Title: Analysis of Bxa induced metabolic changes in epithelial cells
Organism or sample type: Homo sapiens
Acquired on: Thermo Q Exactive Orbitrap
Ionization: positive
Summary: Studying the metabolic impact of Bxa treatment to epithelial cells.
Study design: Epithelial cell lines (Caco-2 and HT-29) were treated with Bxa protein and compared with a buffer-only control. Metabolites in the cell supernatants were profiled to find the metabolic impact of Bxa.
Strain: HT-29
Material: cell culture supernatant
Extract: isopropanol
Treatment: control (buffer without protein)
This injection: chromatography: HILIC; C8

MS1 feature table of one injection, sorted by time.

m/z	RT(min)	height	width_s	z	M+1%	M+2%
714.589	1.47	2.3e4	4	-	-	-
686.557	1.47	2.2e4	4	1	34	-
700.573	1.47	2.2e4	4	1	54	-
75.721	1.47	2.0e4	3	-	-	-
73.829	1.47	2.0e4	3	-	-	-
75.609	1.48	6.6e4	3	-	-	-
511.473	1.48	6.4e4	3	1	32	-
73.718	1.48	4.2e4	3	-	-	-
516.426	1.48	4.2e4	3	1	39	-
647.459	1.48	4.1e4	4	1	46	15
514.483	1.48	2.9e4	3	1	37	-
702.214	1.48	2.6e4	2	1	66	39
685.436	1.48	2.2e4	3	1	60	-
247.169	1.49	3.1e4	3	1	21	-
72.703	1.49	1.3e5	1	-	-	-
488.395	1.49	2.2e4	6	1	34	-
623.386	1.49	2.1e4	4	1	48	-
72.815	1.50	6.9e4	1	-	-	-
628.195	1.50	3.0e4	3	1	47	38
552.197	1.50	2.4e4	4	1	37	37
643.226	1.50	3.1e4	3	1	34	-
640.315	1.50	2.4e4	6	-	-	-
70.812	1.52	4.8e4	5	-	-	-
371.102	1.52	2.5e4	4	1	24	-
72.704	1.53	1.8e5	4	-	-	-
72.815	1.53	8.6e4	5	-	-	-
391.285	1.53	8.1e4	5	1	26	-
72.815	1.53	6.3e4	5	-	-	-
70.812	1.53	3.3e4	5	-	-	-
554.176	1.53	2.5e4	3	1	36	38
409.184	1.53	2.1e4	4	-	-	-
680.348	1.53	4.3e4	5	1	37	-
688.500	1.53	2.9e4	4	1	46	-
686.322	1.54	2.1e4	4	-	-	-
429.373	1.54	6.3e4	4	1	32	-
377.230	1.54	5.2e4	4	1	17	-
393.207	1.54	3.0e4	4	-	-	-
659.288	1.55	1.5e5	6	1	33	6
515.135	1.55	1.4e5	4	1	35	9
431.095	1.55	2.4e4	4	1	31	-
204.087	1.55	2.2e4	4	-	-	-
420.332	1.55	1.2e5	4	1	20	-
532.162	1.55	7.5e4	4	1	34	10
632.437	1.55	2.6e4	3	1	37	-
788.288	1.56	8.0e4	4	1	48	14
584.253	1.56	4.0e4	3	1	28	-
403.233	1.56	2.9e4	4	-	-	-
618.422	1.56	2.6e4	3	1	34	-
462.210	1.57	4.7e4	4	1	30	-
604.406	1.57	3.3e4	3	1	34	-
353.121	1.57	3.1e4	4	-	-	-
172.115	1.57	5.3e4	6	-	-	-
250.178	1.57	2.1e4	4	-	-	-
186.076	1.57	2.0e4	4	-	-	-
361.222	1.58	3.0e4	4	-	-	-
251.047	1.58	2.5e4	4	-	-	-
590.391	1.58	2.4e4	4	-	-	-
518.406	1.58	2.4e4	5	-	-	-
668.256	1.58	1.6e5	4	1	37	10
489.211	1.58	1.3e5	3	1	24	-
512.286	1.58	1.0e5	3	1	28	-
149.023	1.58	9.9e4	7	-	-	-
395.207	1.58	6.5e4	7	1	27	-
337.144	1.58	5.5e4	4	1	15	15
556.255	1.58	5.3e4	4	1	27	-
467.228	1.58	4.7e4	4	1	26	-
596.234	1.58	4.2e4	4	1	30	-
511.194	1.58	3.9e4	3	1	31	-
534.270	1.58	3.3e4	3	1	33	-
576.375	1.58	3.2e4	4	-	-	-
740.277	1.58	2.5e4	4	-	-	-
490.374	1.58	2.1e4	7	-	-	-
531.408	1.59	1.8e5	4	1	32	5
279.159	1.59	1.2e5	4	1	20	-
542.207	1.59	6.2e4	5	1	29	-
546.234	1.59	3.1e4	4	1	43	-
553.390	1.59	2.6e4	3	1	30	-
163.075	1.59	1.6e5	4	1	10	-
343.154	1.59	9.6e4	3	1	23	-
310.238	1.59	7.7e4	3	1	21	-
360.181	1.59	3.0e4	3	-	-	-
576.302	1.59	2.4e4	4	-	-	-
311.295	1.59	2.4e4	4	-	-	-
525.181	1.59	2.1e4	4	-	-	-
205.086	1.59	2.0e4	6	-	-	-
321.167	1.60	1.3e5	3	1	12	9
528.223	1.60	4.0e4	4	1	29	-
353.139	1.60	2.6e4	3	-	-	-
422.186	1.60	2.5e4	4	-	-	-
445.259	1.60	1.9e4	3	-	-	-
504.281	1.61	1.4e5	4	1	23	-
583.216	1.61	3.2e4	3	-	-	-
405.160	1.61	2.6e4	4	-	-	-
518.260	1.61	8.6e4	4	1	24	-
562.323	1.61	4.2e4	4	1	34	-
269.248	1.61	4.1e4	4	-	-	-
514.192	1.61	3.5e4	3	-	-	-
476.359	1.61	1.9e4	4	-	-	-
734.277	1.62	1.3e5	3	1	35	10
402.213	1.62	8.4e4	4	1	21	-
